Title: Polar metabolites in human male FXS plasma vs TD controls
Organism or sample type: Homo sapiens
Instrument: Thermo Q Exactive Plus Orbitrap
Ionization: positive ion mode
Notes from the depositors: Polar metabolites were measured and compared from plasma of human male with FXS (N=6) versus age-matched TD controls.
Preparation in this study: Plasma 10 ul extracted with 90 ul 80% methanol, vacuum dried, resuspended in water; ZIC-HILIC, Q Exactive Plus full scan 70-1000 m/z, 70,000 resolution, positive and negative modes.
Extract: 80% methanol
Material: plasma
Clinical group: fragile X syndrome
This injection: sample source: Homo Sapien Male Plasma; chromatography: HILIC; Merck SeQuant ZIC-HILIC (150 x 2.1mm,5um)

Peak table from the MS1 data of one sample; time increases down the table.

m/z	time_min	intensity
178.035	0.46	3.6e4
188.129	0.46	3.6e4
225.196	0.46	3.4e4
150.091	0.48	3.2e4
123.067	0.51	4.1e4
89.060	0.51	3.7e4
165.077	0.51	3.2e4
91.055	0.53	2.3e5
177.113	0.53	4.5e4
168.138	0.53	3.4e4
223.165	0.58	4.2e4
222.149	0.58	4.1e4
244.083	0.58	3.9e4
203.103	0.58	3.4e4
353.207	0.60	4.5e4
245.113	0.60	4.0e4
210.196	0.60	3.8e4
204.124	0.60	3.7e4
151.097	0.63	6.2e4
122.086	0.63	4.8e4
218.092	0.63	3.3e4
178.133	0.65	8.9e4
143.034	0.65	3.9e4
184.144	0.65	3.5e4
236.164	0.68	4.0e4
395.186	0.68	4.0e4
185.038	0.68	3.6e4
153.077	0.68	2.7e4
479.191	0.70	4.5e4
118.092	0.70	4.2e4
150.055	0.70	4.1e4
237.164	0.70	3.5e4
215.139	0.73	4.8e4
203.139	0.73	4.8e4
225.087	0.73	4.8e4
158.040	0.73	4.4e4
224.103	0.73	4.0e4
135.092	0.73	3.5e4
175.123	0.73	3.3e4
172.169	0.75	3.7e4
209.013	0.77	4.5e4
176.082	0.77	4.4e4
128.107	0.77	4.0e4
128.143	0.77	2.8e4
146.137	0.80	4.9e4
208.022	0.82	1.0e5
97.040	0.82	6.2e4
219.088	0.82	4.2e4
164.070	0.82	3.7e4
220.061	0.82	3.1e4
178.132	0.85	8.5e4
176.875	0.85	7.3e4
178.114	0.85	6.1e4
381.079	0.85	4.0e4
200.092	0.85	3.8e4
135.055	0.85	3.7e4
116.090	0.85	3.4e4
174.102	0.85	3.4e4
132.077	0.85	3.2e4
166.134	0.85	3.0e4
91.055	0.87	2.5e5
131.156	0.87	5.7e4
186.221	0.87	4.4e4
251.248	0.87	4.3e4
193.108	0.87	4.2e4
122.060	0.89	4.9e4
124.052	0.92	4.7e4
236.164	0.92	4.2e4
163.133	0.92	4.0e4
203.102	0.92	3.7e4
227.139	0.94	4.8e4
369.428	0.94	4.7e4
158.040	0.97	5.2e4
139.988	0.97	4.4e4
178.131	0.99	9.4e4
127.039	0.99	4.8e4
215.139	0.99	4.1e4
214.984	0.99	3.9e4
220.108	0.99	3.8e4
428.275	0.99	3.8e4
416.373	0.99	3.4e4
91.055	1.01	2.6e5
192.175	1.01	1.5e5
234.185	1.01	5.3e4
225.087	1.01	4.8e4
183.077	1.01	4.7e4
132.089	1.01	3.9e4
196.133	1.04	4.8e4
179.092	1.04	4.7e4
208.133	1.04	4.3e4
172.133	1.04	3.8e4
118.082	1.06	9.8e4
136.056	1.06	5.7e4
163.133	1.06	3.7e4
208.022	1.09	1.1e5
136.067	1.09	5.9e4
100.051	1.09	5.5e4
84.056	1.09	5.0e4
178.108	1.09	4.6e4
215.157	1.09	4.5e4
177.139	1.09	4.0e4
122.086	1.11	5.5e4
186.222	1.11	3.8e4
142.123	1.11	3.1e4
152.057	1.13	6.0e4
164.118	1.13	3.5e4
128.107	1.13	3.1e4
154.050	1.16	5.2e4
122.086	1.16	4.8e4
156.991	1.16	3.4e4
181.133	1.16	3.1e4
91.055	1.18	2.5e5
223.064	1.18	4.9e4
233.092	1.18	4.3e4
224.139	1.18	4.2e4
196.097	1.18	4.1e4
200.139	1.18	3.7e4
135.092	1.18	3.5e4
101.060	1.18	3.5e4
337.296	1.21	7.0e4
228.134	1.21	5.3e4
173.103	1.21	5.2e4
206.092	1.21	4.7e4
181.108	1.21	4.4e4
223.074	1.21	3.7e4
193.108	1.21	3.5e4
182.081	1.23	5.2e4
230.102	1.23	4.7e4
118.082	1.26	8.8e4
227.139	1.26	4.5e4
237.123	1.26	4.4e4
213.232	1.28	7.7e4
207.113	1.28	4.2e4
178.086	1.28	4.0e4
244.083	1.28	3.2e4
127.087	1.30	4.3e5
206.129	1.30	4.5e4
213.113	1.30	3.1e4
248.077	1.33	6.8e4
209.013	1.33	4.6e4
203.139	1.33	3.5e4
393.297	1.35	4.1e4
177.113	1.35	3.8e4
269.210	1.35	3.4e4
128.143	1.35	3.1e4
218.936	1.35	2.8e4
382.876	1.38	4.2e4
188.129	1.38	3.9e4
168.149	1.38	3.6e4
91.055	1.40	2.9e5
222.149	1.40	5.6e4
224.103	1.40	4.5e4
147.080	1.40	4.4e4
158.040	1.40	4.4e4
83.086	1.40	3.9e4
225.087	1.40	3.7e4
211.144	1.40	3.5e4
178.132	1.42	9.3e4
225.131	1.42	8.3e4
118.083	1.42	8.3e4
135.055	1.42	4.3e4
123.067	1.42	4.2e4
176.082	1.42	4.0e4
208.133	1.42	4.0e4
278.903	1.42	3.7e4
163.050	1.45	3.5e4
163.075	1.47	3.9e4
127.050	1.50	1.9e5
145.985	1.50	3.5e4
118.082	1.52	1.0e5
210.196	1.52	6.7e4
115.123	1.52	6.0e4
183.077	1.52	5.7e4
200.092	1.52	5.6e4
116.090	1.52	5.3e4
100.040	1.52	5.2e4
122.078	1.52	5.0e4
381.079	1.52	4.4e4
252.144	1.52	3.8e4
196.064	1.52	3.8e4
181.108	1.52	3.7e4
219.113	1.52	3.6e4
103.123	1.52	3.6e4
98.072	1.55	4.0e5
91.055	1.55	3.2e5
150.077	1.55	2.6e5
130.123	1.55	2.6e5
118.091	1.55	9.8e4
178.098	1.55	7.0e4
136.067	1.55	5.8e4
223.165	1.55	4.9e4
127.039	1.55	4.6e4
163.133	1.55	3.9e4
168.102	1.55	3.8e4
169.068	1.55	3.3e4
223.075	1.57	5.0e4
85.040	1.57	4.9e4
121.076	1.57	4.4e4
193.108	1.57	4.4e4
166.134	1.57	4.2e4
158.118	1.57	4.2e4
191.093	1.57	4.1e4
172.169	1.57	4.0e4
215.139	1.57	3.6e4
420.331	1.57	3.5e4
128.082	1.59	4.1e5
206.154	1.59	3.7e5
208.023	1.59	9.8e4
235.080	1.59	5.7e4
139.106	1.59	5.6e4
132.056	1.59	4.2e4
173.103	1.59	4.1e4
168.149	1.59	4.0e4
174.077	1.59	4.0e4
161.128	1.59	3.5e4
388.342	1.62	5.9e4
165.077	1.62	5.0e4
177.113	1.62	4.7e4
204.123	1.62	4.5e4
142.106	1.62	4.4e4
200.139	1.62	4.4e4
209.148	1.62	4.0e4
184.144	1.62	4.0e4
181.133	1.62	3.7e4
178.114	1.64	8.7e4
122.096	1.64	7.4e4
141.138	1.64	6.1e4
193.155	1.64	5.2e4
160.076	1.64	5.1e4
353.207	1.64	4.9e4
215.158	1.64	3.7e4
199.217	1.67	1.6e5
339.311	1.67	1.3e5
178.133	1.67	9.2e4
122.086	1.67	6.6e4
220.108	1.67	4.6e4
176.875	1.67	4.1e4
205.108	1.67	4.0e4
179.119	1.69	5.0e4
175.098	1.69	4.9e4
214.984	1.69	4.8e4
177.139	1.69	4.6e4
224.139	1.69	4.5e4
155.093	1.69	3.5e4
122.085	1.71	5.7e4
206.103	1.71	5.1e4
214.099	1.71	4.5e4
204.138	1.74	1.1e5
520.355	1.79	4.2e5
617.475	1.79	3.8e5
619.491	1.79	2.8e5
615.459	1.79	1.3e5
563.429	1.79	1.2e5
620.523	1.79	1.2e5
182.190	1.79	5.7e4
904.589	1.81	4.1e5
579.499	1.81	3.3e5
592.493	1.81	2.9e5
561.488	1.81	2.2e5
603.535	1.81	2.0e5
887.563	1.81	1.8e5
575.502	1.81	1.7e5
599.503	1.81	1.7e5
551.467	1.81	1.6e5
594.508	1.81	1.5e5
640.551	1.81	1.3e5
568.493	1.81	9.8e4
181.159	1.81	9.8e4
297.242	1.83	4.3e5
87.175	1.83	4.3e5
612.520	1.83	3.9e5
593.477	1.83	3.7e5
523.436	1.83	3.7e5
559.472	1.83	3.5e5
277.216	1.83	3.5e5
557.456	1.83	3.4e5
263.237	1.83	3.4e5
610.503	1.83	2.8e5
317.268	1.83	2.8e5
680.480	1.83	2.7e5
591.461	1.83	2.2e5
87.510	1.83	2.2e5
87.286	1.83	2.0e5
505.425	1.83	1.9e5
89.842	1.83	1.9e5
597.508	1.83	1.9e5
501.394	1.83	1.8e5
405.372	1.83	1.7e5
89.617	1.83	1.6e5
628.194	1.83	1.6e5
547.436	1.83	1.5e5
748.527	1.83	1.4e5
614.535	1.83	1.4e5
549.451	1.83	1.4e5
608.488	1.83	1.4e5
540.462	1.83	1.3e5
293.211	1.83	1.3e5
726.541	1.83	1.1e5
538.446	1.83	1.1e5
586.504	1.83	1.0e5
189.164	1.83	9.0e4
750.543	1.86	4.3e5
495.404	1.86	3.1e5
724.527	1.86	3.1e5
740.521	1.86	2.8e5
573.451	1.86	2.8e5
790.573	1.86	2.6e5
752.557	1.86	2.3e5
406.081	1.86	2.2e5
171.101	1.86	2.1e5
429.372	1.86	2.0e5
371.101	1.86	1.6e5
207.174	1.86	1.6e5
742.538	1.86	1.6e5
702.213	1.86	1.6e5
433.367	1.86	1.5e5
435.346	1.86	1.5e5
766.539	1.86	1.2e5
473.362	1.86	1.2e5
403.356	1.86	9.6e4
245.226	1.86	9.3e4
251.200	1.88	4.3e5
89.618	1.88	3.6e5
493.389	1.88	3.0e5
768.552	1.88	3.0e5
818.604	1.88	2.8e5
780.589	1.88	2.5e5
84.507	1.88	2.2e5
89.954	1.88	1.8e5
451.378	1.88	1.7e5
81.070	1.88	1.5e5
88.289	1.88	1.5e5
510.415	1.88	1.4e5
554.176	1.88	1.3e5
716.521	1.88	1.3e5
163.148	1.88	1.2e5
848.650	1.88	1.1e5
514.447	1.88	1.1e5
88.400	1.88	8.8e4
519.404	1.90	3.9e5
89.842	1.90	3.8e5
189.112	1.90	3.4e5
804.551	1.90	3.2e5
90.178	1.90	3.0e5
149.096	1.90	2.9e5
830.569	1.90	2.7e5
87.062	1.90	2.4e5
535.398	1.90	2.4e5
503.409	1.90	2.3e5
244.190	1.90	2.2e5
484.399	1.90	1.4e5
87.173	1.90	1.4e5
475.378	1.90	1.4e5
351.180	1.90	1.2e5
477.393	1.90	1.2e5
195.640	1.90	9.7e4
90.290	1.90	9.1e4
856.583	1.90	8.8e4
467.373	1.93	3.9e5
293.191	1.93	3.9e5
223.169	1.93	3.8e5
226.180	1.93	3.7e5
465.357	1.93	3.6e5
822.635	1.93	3.6e5
536.165	1.93	3.5e5
295.226	1.93	3.0e5
539.430	1.93	2.8e5
584.262	1.93	2.7e5
706.537	1.93	2.7e5
770.566	1.93	2.5e5
754.538	1.93	2.5e5
449.348	1.93	2.4e5
516.295	1.93	2.0e5
518.311	1.93	2.0e5
718.573	1.93	1.8e5
89.730	1.93	1.7e5
501.284	1.93	1.7e5
517.388	1.93	1.6e5
536.431	1.93	1.4e5
439.341	1.93	1.4e5
764.558	1.93	1.4e5
508.399	1.93	1.3e5
173.132	1.93	1.3e5
125.096	1.93	1.2e5
84.061	1.93	1.2e5
416.227	1.93	1.1e5
489.357	1.93	1.1e5
161.132	1.93	1.1e5
716.555	1.93	1.1e5
740.557	1.93	1.0e5
421.317	1.95	3.0e5
499.269	1.95	2.9e5
491.372	1.95	2.7e5
87.398	1.95	2.5e5
189.640	1.95	2.4e5
447.346	1.95	2.4e5
463.341	1.95	2.3e5
84.620	1.95	2.3e5
537.415	1.95	2.2e5
747.608	1.95	2.1e5
